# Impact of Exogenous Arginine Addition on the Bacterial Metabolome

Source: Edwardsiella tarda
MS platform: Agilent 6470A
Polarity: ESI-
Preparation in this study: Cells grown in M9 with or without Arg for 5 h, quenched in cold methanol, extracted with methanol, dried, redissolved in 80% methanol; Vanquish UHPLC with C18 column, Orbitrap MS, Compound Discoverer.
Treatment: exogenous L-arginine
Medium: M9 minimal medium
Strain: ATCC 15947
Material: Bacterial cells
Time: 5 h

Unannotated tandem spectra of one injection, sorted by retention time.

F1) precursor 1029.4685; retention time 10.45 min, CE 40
78.958 468, 110.984 90, 152.995 435, 153.997 47, 154.999 89, 167.011 140, 267.233 999, 268.236 147, 269.240 71, 435.252 358, 503.239 244, 562.308 54, 847.580 45, 893.494 72

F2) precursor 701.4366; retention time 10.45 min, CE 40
59.002 98, 59.076 110, 78.958 256, 211.063 96, 220.999 102, 227.201 999, 255.234 308, 267.233 100, 433.259 85, 459.516 113, 633.458 240

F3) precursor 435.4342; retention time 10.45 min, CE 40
78.958 100, 110.984 80, 167.010 100, 267.233 999, 268.236 76

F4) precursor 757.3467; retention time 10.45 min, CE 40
78.958 621, 96.968 94, 152.995 999, 181.073 63, 186.801 56, 189.127 56, 217.833 659, 267.233 822, 268.271 71, 340.853 62, 461.300 58, 555.085 66, 603.343 236, 757.349 157

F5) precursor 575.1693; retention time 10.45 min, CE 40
63.911 46, 74.087 50, 78.958 165, 99.924 62, 116.927 999, 140.989 54, 152.995 217, 188.110 53, 217.799 163, 217.840 173, 224.817 80, 224.839 61, 267.233 199, 513.944 54

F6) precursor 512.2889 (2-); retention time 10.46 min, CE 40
78.958 96, 152.995 278, 267.233 999, 268.237 64, 512.288 251, 603.341 64, 757.345 128

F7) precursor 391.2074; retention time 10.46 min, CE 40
112.984 597, 205.073 204, 220.134 762, 220.160 540, 255.232 999, 323.218 998, 382.239 229

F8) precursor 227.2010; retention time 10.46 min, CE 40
70.998 68, 86.993 133, 92.995 106, 102.988 129, 114.987 118, 130.983 833, 142.992 163, 158.977 999, 159.979 80, 162.998 158, 178.992 71, 221.811 73, 224.821 97, 227.201 400

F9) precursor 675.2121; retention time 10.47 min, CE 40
73.940 178, 78.958 999, 112.984 310, 115.919 578, 130.943 736, 146.129 187, 194.914 218, 242.937 232, 266.921 185, 267.232 377, 337.974 480, 348.128 186, 379.987 396, 396.097 184

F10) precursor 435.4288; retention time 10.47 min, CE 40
78.958 97, 110.984 71, 167.011 104, 267.233 999, 268.236 57

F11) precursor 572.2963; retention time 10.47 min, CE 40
78.958 289, 110.984 95, 112.984 87, 152.996 119, 167.011 129, 217.888 94, 217.915 199, 267.233 946, 268.237 999, 435.252 65, 436.255 786, 504.242 328, 564.240 33, 572.300 262

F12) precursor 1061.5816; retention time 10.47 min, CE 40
76.899 35, 78.958 813, 96.969 75, 141.164 32, 152.995 940, 174.957 33, 224.815 40, 224.837 42, 267.233 999, 268.234 47, 305.345 37, 1061.585 651

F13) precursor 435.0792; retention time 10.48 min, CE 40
78.958 92, 110.984 74, 167.011 98, 267.233 999

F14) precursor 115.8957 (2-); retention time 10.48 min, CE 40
99.925 999, 100.925 47, 115.899 60, 217.809 82

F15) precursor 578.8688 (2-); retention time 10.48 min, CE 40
102.955 999, 112.984 374, 152.995 404, 170.943 89, 217.600 454, 217.627 305, 238.931 502, 248.961 84, 267.234 154, 282.251 207, 306.919 480, 374.909 162, 401.286 72, 510.294 200

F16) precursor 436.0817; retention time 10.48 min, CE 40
78.958 153, 110.984 117, 167.011 142, 185.021 30, 267.233 999, 268.236 579

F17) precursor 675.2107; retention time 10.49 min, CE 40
57.978 185, 78.958 999, 100.932 219, 115.919 490, 130.943 882, 194.914 342, 198.932 486, 218.772 808, 218.799 491, 267.233 256, 268.236 215, 337.974 599, 379.986 388, 437.448 194

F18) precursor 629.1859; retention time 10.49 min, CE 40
78.958 411, 102.956 283, 112.983 228, 166.213 182, 167.010 186, 168.839 217, 218.895 504, 218.922 960, 267.233 999, 407.892 183, 435.252 202, 493.210 423

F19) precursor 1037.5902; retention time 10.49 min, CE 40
78.958 298, 96.968 31, 102.955 35, 152.995 210, 267.232 999, 268.236 68, 530.153 32, 572.299 964, 573.307 58, 1037.589 34

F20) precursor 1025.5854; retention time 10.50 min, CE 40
78.958 670, 96.968 72, 152.995 999, 267.233 597, 560.299 322, 1025.587 345

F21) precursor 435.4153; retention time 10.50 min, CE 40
78.958 95, 110.984 72, 167.010 105, 267.233 999, 268.236 56

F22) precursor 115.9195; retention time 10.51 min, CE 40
99.925 302, 100.925 14, 115.920 999

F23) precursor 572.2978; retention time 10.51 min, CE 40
78.958 223, 110.984 62, 112.984 54, 152.995 153, 167.010 103, 267.233 999, 268.236 751, 372.188 33, 435.250 57, 436.255 486, 504.242 211, 572.301 257

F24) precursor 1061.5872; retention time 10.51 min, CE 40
78.958 720, 96.968 65, 152.995 826, 267.233 999, 268.235 65, 349.115 30, 483.020 34, 771.354 35, 1061.584 591

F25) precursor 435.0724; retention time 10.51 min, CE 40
78.958 94, 110.984 67, 167.010 105, 267.233 999

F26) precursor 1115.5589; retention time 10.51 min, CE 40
78.958 516, 96.968 59, 112.985 111, 152.995 999, 196.038 51, 267.233 763, 435.252 49, 560.301 62, 694.696 39, 743.270 58, 779.329 39, 1011.503 49, 1047.570 442, 1048.579 59

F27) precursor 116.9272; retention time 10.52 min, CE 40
99.925 182, 100.925 46, 101.923 6, 116.928 999

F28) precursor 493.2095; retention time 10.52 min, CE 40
78.958 212, 110.983 52, 152.995 156, 167.011 67, 227.201 200, 228.205 130, 267.201 76, 267.233 999, 268.237 204, 279.039 40, 296.267 103, 413.010 46, 435.252 272, 493.208 309

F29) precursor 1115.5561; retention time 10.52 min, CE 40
78.958 521, 96.969 50, 112.984 107, 152.995 999, 196.038 42, 267.233 776, 268.236 33, 316.948 53, 560.305 59, 743.273 84, 779.330 50, 1011.514 44, 1047.567 512, 1048.575 70

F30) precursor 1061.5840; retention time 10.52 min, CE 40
78.958 794, 96.968 57, 152.995 999, 224.810 38, 224.832 40, 267.233 978, 268.236 53, 339.801 34, 421.245 32, 1061.585 624

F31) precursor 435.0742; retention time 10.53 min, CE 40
78.958 89, 110.984 79, 167.010 90, 267.233 999

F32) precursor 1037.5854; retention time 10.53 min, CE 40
78.958 220, 96.968 34, 152.995 216, 267.233 999, 267.265 50, 268.236 68, 304.058 32, 464.285 36, 572.299 950, 573.298 106, 1037.585 35

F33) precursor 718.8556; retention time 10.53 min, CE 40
78.958 143, 120.116 72, 146.960 359, 174.955 999, 179.012 74, 217.752 167, 217.779 837, 242.943 323, 282.275 82, 310.931 282, 378.919 213, 396.848 89, 611.748 87, 698.749 83

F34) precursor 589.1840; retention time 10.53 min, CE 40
112.984 999, 115.919 87, 130.943 55, 180.972 178, 218.018 53, 248.960 469, 316.947 242, 384.935 32

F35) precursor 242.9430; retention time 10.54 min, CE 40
118.965 169, 146.960 707, 160.976 35, 174.955 999, 219.759 88

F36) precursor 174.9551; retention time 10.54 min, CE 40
118.965 328, 146.960 999, 160.976 67, 174.955 142

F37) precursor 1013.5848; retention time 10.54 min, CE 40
78.958 607, 96.968 59, 112.985 35, 152.995 999, 227.201 92, 255.233 165, 267.232 239, 295.262 46, 548.304 82, 560.299 96, 589.819 34, 694.570 33, 1013.587 272

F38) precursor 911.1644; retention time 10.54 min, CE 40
94.023 117, 112.984 999, 167.012 148, 175.032 126, 217.747 688, 217.774 794, 248.962 383, 267.233 875, 325.921 125, 435.252 211, 503.241 490, 600.656 130, 734.142 123

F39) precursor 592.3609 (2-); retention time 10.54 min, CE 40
112.985 97, 152.995 819, 167.010 276, 217.779 174, 217.800 999, 267.233 563, 279.233 896, 280.236 117, 281.247 153, 303.452 97, 335.222 141, 383.875 90, 457.235 92, 1116.720 92

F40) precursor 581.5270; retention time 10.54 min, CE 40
78.958 438, 104.953 999, 112.984 586, 132.162 246, 152.995 480, 169.938 271, 240.928 294, 267.230 285, 278.327 281, 308.917 356, 430.136 270

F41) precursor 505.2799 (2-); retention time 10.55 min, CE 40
78.958 237, 110.984 71, 152.995 278, 164.927 146, 167.010 123, 174.955 124, 220.081 345, 253.217 532, 267.233 999, 268.236 420, 269.239 768, 435.251 96, 437.258 978, 505.287 107

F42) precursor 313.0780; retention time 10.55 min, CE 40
74.990 258, 91.021 999, 93.000 53, 150.975 38, 218.266 421, 252.987 70, 272.995 86, 308.243 48

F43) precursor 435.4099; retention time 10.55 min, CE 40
78.958 101, 110.984 69, 167.010 94, 267.233 999, 268.236 52

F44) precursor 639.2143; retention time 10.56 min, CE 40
78.958 105, 110.984 61, 112.984 207, 167.010 136, 218.989 161, 234.999 43, 267.233 999, 268.238 33, 335.222 46, 435.251 501, 435.316 36, 503.239 284, 504.240 39

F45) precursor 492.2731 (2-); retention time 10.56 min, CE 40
78.958 201, 140.011 37, 152.995 386, 196.037 60, 219.412 174, 227.201 551, 228.204 44, 256.236 125, 267.233 999, 295.264 501, 424.253 112, 492.267 452, 717.317 83, 757.351 58

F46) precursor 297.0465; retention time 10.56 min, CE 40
92.927 404, 102.955 190, 132.980 239, 149.008 555, 160.975 344, 178.992 146, 184.972 144, 224.820 230, 228.989 194, 256.983 251, 264.984 254, 276.990 223, 281.014 150, 297.047 999

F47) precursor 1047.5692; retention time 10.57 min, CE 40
78.958 579, 96.968 67, 152.995 999, 196.037 36, 267.233 839, 268.236 37, 560.298 83, 1047.569 468

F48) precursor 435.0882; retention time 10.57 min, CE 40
78.958 90, 110.984 68, 167.010 97, 267.233 999

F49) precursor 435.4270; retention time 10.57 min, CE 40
78.958 97, 110.984 73, 167.011 101, 267.233 999, 268.236 54

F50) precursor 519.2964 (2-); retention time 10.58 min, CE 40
78.958 126, 152.995 278, 267.233 999, 268.236 75, 519.296 155, 617.359 43, 771.362 133

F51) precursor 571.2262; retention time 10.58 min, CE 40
78.958 103, 110.984 77, 112.984 62, 152.995 31, 167.010 96, 185.020 34, 267.233 999, 435.251 475, 503.239 245

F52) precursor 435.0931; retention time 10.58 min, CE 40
78.958 97, 110.984 70, 167.011 89, 267.233 999

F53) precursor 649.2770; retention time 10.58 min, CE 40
78.958 999, 104.953 334, 112.984 142, 152.995 619, 157.153 66, 171.005 328, 218.744 175, 267.231 125, 308.915 130, 345.261 86, 421.237 210, 606.054 83, 649.279 267

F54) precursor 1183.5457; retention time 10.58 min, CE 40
96.969 59, 112.985 149, 152.995 999, 171.800 37, 196.039 83, 224.829 54, 267.233 820, 292.061 52, 300.018 39, 435.250 46, 560.302 57, 779.337 107, 1047.567 419

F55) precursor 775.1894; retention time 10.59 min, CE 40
60.049 84, 78.958 108, 87.899 77, 112.984 399, 158.188 84, 167.011 171, 205.158 349, 206.164 107, 267.233 999, 313.178 93, 435.252 120, 503.242 268

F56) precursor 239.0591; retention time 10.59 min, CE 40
74.989 67, 91.021 82, 102.956 408, 112.984 36, 206.997 33, 218.263 91, 223.028 999, 224.028 33

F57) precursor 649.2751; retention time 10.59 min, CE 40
78.958 999, 92.986 82, 104.953 285, 112.984 163, 115.920 81, 152.995 594, 171.005 342, 217.847 81, 240.928 136, 248.962 79, 267.232 89, 308.916 125, 421.237 131, 649.275 354

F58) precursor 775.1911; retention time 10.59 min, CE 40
78.958 132, 112.984 553, 140.036 120, 167.010 162, 180.971 147, 205.160 506, 267.232 999, 435.252 304, 503.242 477, 629.278 138, 668.885 121

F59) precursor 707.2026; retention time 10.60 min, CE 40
78.958 120, 112.984 297, 126.973 62, 167.011 158, 180.973 58, 261.240 52, 267.233 999, 435.250 326, 503.240 440, 695.234 79

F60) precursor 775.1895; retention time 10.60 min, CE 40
59.891 132, 112.984 666, 167.010 235, 205.160 582, 206.162 256, 267.233 999, 435.249 293, 471.061 153, 483.700 149, 503.243 550, 614.401 151, 684.765 143

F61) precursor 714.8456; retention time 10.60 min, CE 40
102.100 123, 102.956 999, 112.985 597, 152.995 188, 219.949 324, 219.976 450, 238.931 234, 267.234 194, 306.919 295, 307.079 140, 374.906 282

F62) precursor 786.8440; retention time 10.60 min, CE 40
65.955 102, 146.960 335, 174.955 999, 224.824 179, 242.942 272, 310.931 177, 327.798 91, 378.919 296, 462.300 102, 737.791 103

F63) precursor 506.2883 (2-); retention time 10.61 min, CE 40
78.958 289, 152.995 657, 218.265 564, 227.202 128, 253.216 384, 254.221 228, 255.232 471, 267.233 999, 268.236 198, 269.238 67, 295.265 148, 506.289 492, 599.789 58, 757.346 69

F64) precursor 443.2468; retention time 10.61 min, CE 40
102.955 999, 112.984 295, 170.943 146, 217.881 152, 217.907 392, 219.927 41, 233.950 46, 238.932 350, 306.919 56, 359.153 791, 427.215 363, 443.246 124

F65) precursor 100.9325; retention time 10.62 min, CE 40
83.929 8, 86.000 41, 100.932 999

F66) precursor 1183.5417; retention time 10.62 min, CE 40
96.968 44, 112.984 121, 152.995 999, 218.267 329, 232.944 32, 267.233 640, 292.060 37, 317.055 41, 560.302 55, 779.332 98, 811.257 54, 1047.567 355, 1047.779 37, 1048.582 35

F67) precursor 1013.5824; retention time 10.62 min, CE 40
78.958 740, 96.968 60, 112.984 89, 152.995 999, 171.006 44, 224.824 62, 227.201 56, 255.234 240, 267.233 232, 295.263 62, 520.275 52, 548.298 72, 560.303 61, 1013.590 323

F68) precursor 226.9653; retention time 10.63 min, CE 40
51.021 56, 65.098 67, 81.030 58, 86.993 106, 92.995 88, 102.987 143, 114.987 198, 130.983 765, 142.991 123, 158.978 999, 162.998 137, 206.987 87, 218.750 401, 218.776 108

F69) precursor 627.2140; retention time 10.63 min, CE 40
78.958 256, 82.037 134, 112.985 170, 152.995 171, 218.908 999, 255.232 813, 350.184 124, 423.252 337, 491.239 200

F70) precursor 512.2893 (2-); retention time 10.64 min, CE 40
78.958 97, 152.995 292, 267.233 999, 268.236 73, 512.288 262, 603.342 58, 757.346 125

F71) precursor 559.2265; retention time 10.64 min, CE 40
53.997 81, 60.986 74, 78.958 264, 110.984 102, 152.176 74, 152.994 160, 167.010 106, 255.233 999, 267.234 284, 288.939 76, 423.252 615, 491.240 278

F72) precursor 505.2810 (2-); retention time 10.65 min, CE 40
78.958 186, 152.995 492, 164.926 180, 174.956 71, 217.894 650, 232.913 61, 253.217 757, 267.233 999, 268.237 231, 269.240 211, 351.022 61, 437.260 254, 505.278 216, 743.336 151

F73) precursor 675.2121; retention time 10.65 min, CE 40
78.958 999, 100.932 290, 112.984 209, 115.919 509, 130.943 900, 194.915 212, 198.931 323, 266.920 170, 267.233 141, 290.995 154, 307.999 217, 334.905 150, 337.974 480, 379.982 159

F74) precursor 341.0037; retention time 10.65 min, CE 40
216.989 533, 218.102 892, 218.129 999, 221.778 170, 257.004 208, 280.984 228

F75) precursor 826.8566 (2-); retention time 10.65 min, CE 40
180.972 296, 248.960 999, 303.463 222, 316.948 347, 452.923 291, 488.055 185, 502.886 218, 520.914 197, 588.901 331, 695.214 247, 724.880 197, 745.684 223, 780.524 244, 1458.064 252

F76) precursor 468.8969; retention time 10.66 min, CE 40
66.400 82, 85.746 78, 112.985 304, 117.717 77, 217.581 999, 217.607 162, 246.059 77, 248.962 94, 303.447 123

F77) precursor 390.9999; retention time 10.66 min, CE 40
219.067 726, 219.112 999, 224.804 761, 255.235 790, 266.986 702, 350.988 669

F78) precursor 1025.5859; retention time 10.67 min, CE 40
78.958 602, 96.968 61, 152.995 999, 267.233 589, 560.299 302, 603.342 30, 1025.587 347

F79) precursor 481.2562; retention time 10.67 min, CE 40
53.042 132, 78.958 166, 152.995 239, 218.268 307, 253.217 999, 255.233 542, 423.250 133, 481.261 634

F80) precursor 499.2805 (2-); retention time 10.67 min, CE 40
78.958 340, 83.379 174, 109.652 172, 130.982 245, 152.995 695, 158.978 764, 195.195 168, 221.463 533, 221.489 392, 226.965 340, 227.201 956, 267.233 999, 309.615 187, 455.966 194

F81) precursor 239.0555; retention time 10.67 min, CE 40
74.990 80, 91.021 52, 104.953 241, 120.001 46, 218.092 140, 218.118 405, 220.984 47, 223.028 51, 224.029 999, 225.025 146

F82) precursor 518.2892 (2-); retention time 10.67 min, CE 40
78.958 162, 110.975 67, 152.995 321, 178.963 41, 253.218 198, 267.233 999, 268.237 54, 281.249 69, 282.252 262, 450.265 275, 464.280 49, 572.302 41, 617.357 34, 771.369 115

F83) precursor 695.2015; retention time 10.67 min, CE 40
66.967 172, 78.958 220, 112.984 365, 130.943 238, 199.999 191, 255.232 999, 423.251 253, 438.536 193, 491.239 526, 597.257 238

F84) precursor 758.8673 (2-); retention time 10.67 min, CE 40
112.984 707, 152.995 999, 180.972 127, 248.959 342, 267.233 610, 268.237 657, 316.948 184, 340.327 70, 384.933 114, 452.923 114, 520.906 70, 591.677 72, 604.346 232, 837.123 80

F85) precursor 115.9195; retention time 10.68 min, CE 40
99.925 282, 100.925 12, 115.920 999

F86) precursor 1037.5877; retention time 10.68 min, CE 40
78.958 227, 152.995 231, 267.233 999, 268.236 57, 304.059 33, 572.194 34, 572.299 986, 573.305 75, 1037.574 50

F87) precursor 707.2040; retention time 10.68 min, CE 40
71.919 99, 78.958 156, 96.994 98, 112.984 395, 167.010 124, 267.233 999, 328.994 107, 435.252 226, 503.241 438, 534.901 109

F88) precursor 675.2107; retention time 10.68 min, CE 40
78.958 790, 100.932 378, 112.984 221, 115.920 532, 130.943 999, 152.904 173, 194.916 236, 198.930 264, 220.132 602, 267.232 176, 334.906 300, 337.145 147, 337.974 477, 379.984 334

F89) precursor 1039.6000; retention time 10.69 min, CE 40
78.958 983, 96.968 105, 152.995 999, 267.233 867, 268.236 71, 1007.576 616, 1008.580 99

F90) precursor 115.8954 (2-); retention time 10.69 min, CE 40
99.925 999, 100.925 53

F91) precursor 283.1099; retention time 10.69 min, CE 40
79.026 18, 79.984 19, 115.920 30, 216.989 35, 217.765 30, 217.790 224, 242.985 30, 267.080 91, 268.087 28, 283.110 999
